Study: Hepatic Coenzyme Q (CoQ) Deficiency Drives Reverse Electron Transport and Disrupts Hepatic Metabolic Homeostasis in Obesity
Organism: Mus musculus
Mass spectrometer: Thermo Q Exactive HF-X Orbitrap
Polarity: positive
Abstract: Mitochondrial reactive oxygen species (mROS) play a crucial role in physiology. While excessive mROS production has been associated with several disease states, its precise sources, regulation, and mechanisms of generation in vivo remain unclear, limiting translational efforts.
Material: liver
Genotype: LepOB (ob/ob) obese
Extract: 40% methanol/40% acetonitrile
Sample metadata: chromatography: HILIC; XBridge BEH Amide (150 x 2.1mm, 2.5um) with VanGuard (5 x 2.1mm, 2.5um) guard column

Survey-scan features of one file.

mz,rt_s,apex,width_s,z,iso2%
138.055,210,8.3e4,8,-,-
280.992,210,8.1e4,11,-,-
353.013,210,7.4e4,8,-,-
259.010,210,7.2e4,8,-,-
247.017,210,7.2e4,10,-,-
282.026,210,7.2e4,10,-,-
240.181,210,6.1e4,53,-,-
152.949,210,4.5e4,70,-,-
326.844,210,4.3e4,92,-,-
210.005,210,4.0e4,11,-,-
230.034,210,3.4e4,10,-,-
195.012,210,3.0e4,15,-,-
375.851,210,2.6e4,18,-,-
287.009,210,2.5e4,10,-,-
156.113,210,2.4e4,67,-,-
154.947,210,2.1e4,25,-,-
203.023,210,2.0e4,7,-,-
337.018,210,1.9e4,7,-,-
255.015,210,1.6e4,5,-,-
358.012,210,1.4e4,5,-,-
156.985,211,8.3e4,14,-,-
322.847,211,7.0e4,92,-,-
152.071,211,5.1e4,11,-,-
284.207,211,4.1e4,60,-,-
405.006,211,3.0e4,11,-,-
215.969,211,3.0e4,10,-,-
225.005,211,2.7e4,10,-,-
379.847,211,2.1e4,18,-,-
166.086,211,2.0e4,8,-,-
329.020,211,1.4e4,10,-,-
149.019,213,8.2e4,11,-,-
377.849,213,3.7e4,14,-,-
356.978,213,3.0e4,12,-,-
328.002,213,2.5e4,12,-,-
346.964,213,2.4e4,11,-,-
352.981,213,2.3e4,10,-,-
228.962,213,1.9e4,16,-,-
398.989,213,1.9e4,11,-,-
250.982,214,7.0e4,15,-,-
280.960,214,3.8e4,15,-,-
316.953,214,2.8e4,16,-,-
299.009,214,2.3e4,15,-,-
285.991,214,1.7e4,15,-,-
329.006,214,1.6e4,65,-,-
293.995,214,1.6e4,12,-,-
104.071,214,1.5e4,25,-,-
321.131,215,7.6e4,90,-,-
374.995,215,4.7e4,15,-,-
332.984,215,3.8e4,8,-,-
176.983,215,3.2e4,118,-,-
278.108,215,2.2e4,84,-,-
272.963,215,2.0e4,14,-,-
409.183,215,1.6e4,81,-,-
338.935,215,1.6e4,14,-,-
327.008,215,1.5e4,134,-,-
250.941,217,7.9e4,61,-,-
139.018,217,5.0e4,94,-,-
255.981,219,4.2e4,38,-,-
416.111,219,2.1e4,7,-,-
344.985,221,1.9e5,37,1,-
233.079,221,1.6e5,91,-,-
244.932,221,1.1e5,43,-,-
278.908,221,2.9e4,38,-,-
220.895,221,2.6e4,84,-,-
203.035,221,2.5e4,28,-,-
222.893,221,2.2e4,49,-,-
502.974,221,2.1e4,28,-,-
178.961,221,1.8e4,41,-,-
244.093,221,1.8e4,7,-,-
338.968,222,1.4e5,37,1,-
302.974,222,1.2e5,39,-,-
297.991,222,1.1e5,39,-,-
420.971,222,6.4e4,28,-,-
112.051,222,5.2e4,8,-,-
175.985,222,4.6e4,46,-,-
426.988,222,4.1e4,33,-,-
365.157,222,4.0e4,87,-,-
326.935,222,3.6e4,42,-,-
266.075,222,3.1e4,5,-,-
281.952,222,2.3e4,36,-,-
392.907,222,1.7e4,38,-,-
173.991,222,1.4e4,42,-,-
181.982,223,5.0e4,42,-,-
249.061,223,4.9e4,7,-,-
278.956,223,2.1e4,37,-,-
266.974,223,2.1e4,37,-,-
292.960,223,1.9e4,12,-,-
303.065,223,1.8e4,7,-,-
460.963,223,1.7e4,24,-,-
199.949,223,1.5e4,36,-,-
130.933,223,1.3e4,42,-,-
105.996,225,4.0e4,43,-,-
378.960,225,3.8e4,38,-,-
146.060,225,2.7e4,6,-,-
146.118,225,1.4e4,14,-,-
162.929,226,8.4e4,45,-,-
256.964,226,8.0e4,39,-,-
296.957,226,6.6e4,33,-,-
362.929,226,3.6e4,38,-,-
104.959,226,3.2e4,84,-,-
368.946,226,3.1e4,42,-,-
181.974,226,2.4e4,39,-,-
106.958,226,1.9e4,77,-,-
280.926,226,1.7e4,36,-,-
268.998,227,1.6e5,39,-,-
179.995,227,5.3e4,43,-,-
310.904,227,5.2e4,45,-,-
276.181,227,3.7e4,9,-,-
179.064,227,2.7e4,33,-,-
213.970,227,2.3e4,39,-,-
299.970,227,1.4e4,33,-,-
220.118,229,1.5e5,7,1,-
242.100,229,6.8e4,9,-,-
386.890,229,2.0e4,36,-,-
172.944,229,1.5e4,38,-,-
354.820,229,1.4e4,29,-,-
210.899,230,9.6e4,87,-,-
236.916,230,4.5e4,55,-,-
244.026,230,3.2e4,8,-,-
368.039,230,2.8e4,8,-,-
326.029,230,2.3e4,7,-,-
316.014,230,2.0e4,8,-,-
210.050,232,2.0e5,8,1,-
185.959,232,9.7e4,40,-,-
264.054,232,7.5e4,8,-,-
286.036,232,6.4e4,8,-,-
103.055,232,6.2e4,8,-,-
176.128,232,4.5e4,14,-,-
149.060,232,3.7e4,10,-,-
280.954,232,3.3e4,33,-,-
245.060,232,3.1e4,7,-,-
250.043,232,2.7e4,8,-,-
122.970,232,2.7e4,50,-,-
214.954,232,2.6e4,28,-,-
189.010,232,2.3e4,50,-,-
349.990,232,2.2e4,7,-,-
292.053,232,2.2e4,7,-,-
304.970,232,2.0e4,35,-,-
172.170,232,1.6e4,225,-,-
141.984,232,1.5e4,41,-,-
298.953,232,1.5e4,32,-,-
147.013,232,1.5e4,38,-,-
131.962,233,1.7e5,85,-,-
194.886,233,4.3e4,89,-,-
247.004,233,3.1e4,38,-,-
238.915,233,2.3e4,46,-,-
351.002,233,1.7e4,36,-,-
276.890,233,1.6e4,36,-,-
394.213,233,1.6e4,42,-,-
162.969,233,1.6e4,43,-,-
204.940,234,1.2e5,45,-,-
147.978,234,3.1e4,84,-,-
334.865,234,2.4e4,42,-,-
380.956,234,1.8e4,36,-,-
263.985,236,5.9e4,39,-,-
265.887,236,5.3e4,38,-,-
320.918,236,3.7e4,38,-,-
344.880,236,2.3e4,38,-,-
402.921,236,1.7e4,33,-,-
198.951,236,1.6e4,39,-,-
444.932,236,1.6e4,33,-,-
263.977,236,1.6e4,38,-,-
286.943,237,7.3e4,41,-,-
187.012,237,5.0e4,51,-,-
274.891,237,1.9e4,35,-,-
416.111,237,1.9e4,7,-,-
226.988,239,5.0e4,40,-,-
152.057,239,2.0e4,7,-,-
306.081,239,1.7e4,6,-,-
120.967,239,1.6e4,38,-,-
146.948,239,1.5e4,85,-,-
144.951,240,3.0e4,27,-,-
281.090,240,1.4e4,38,-,-
166.073,242,6.6e4,8,-,-
204.028,242,4.3e4,8,-,-
210.041,242,3.2e4,8,-,-
270.062,242,2.9e4,10,-,-
248.043,242,2.5e4,8,-,-
286.047,242,2.5e4,7,-,-
248.081,242,2.3e4,7,-,-
230.070,243,1.0e5,10,-,-
252.052,243,8.5e4,8,-,-
269.021,243,7.5e4,8,-,-
334.055,243,6.7e4,10,-,-
216.059,243,5.9e4,10,-,-
258.069,243,4.6e4,10,-,-
293.078,243,3.8e4,8,-,-
252.102,243,3.5e4,11,-,-
271.097,243,3.4e4,10,-,-
316.006,243,3.3e4,11,-,-
145.014,243,3.2e4,10,-,-
271.019,243,3.0e4,8,-,-
251.068,243,2.8e4,10,-,-
253.037,243,2.7e4,10,-,-
374.048,243,2.7e4,8,-,-
358.016,243,2.0e4,10,-,-
416.058,243,1.8e4,8,-,-
273.921,243,1.4e4,43,-,-
202.119,244,6.9e4,13,-,-
292.044,244,5.1e4,10,-,-
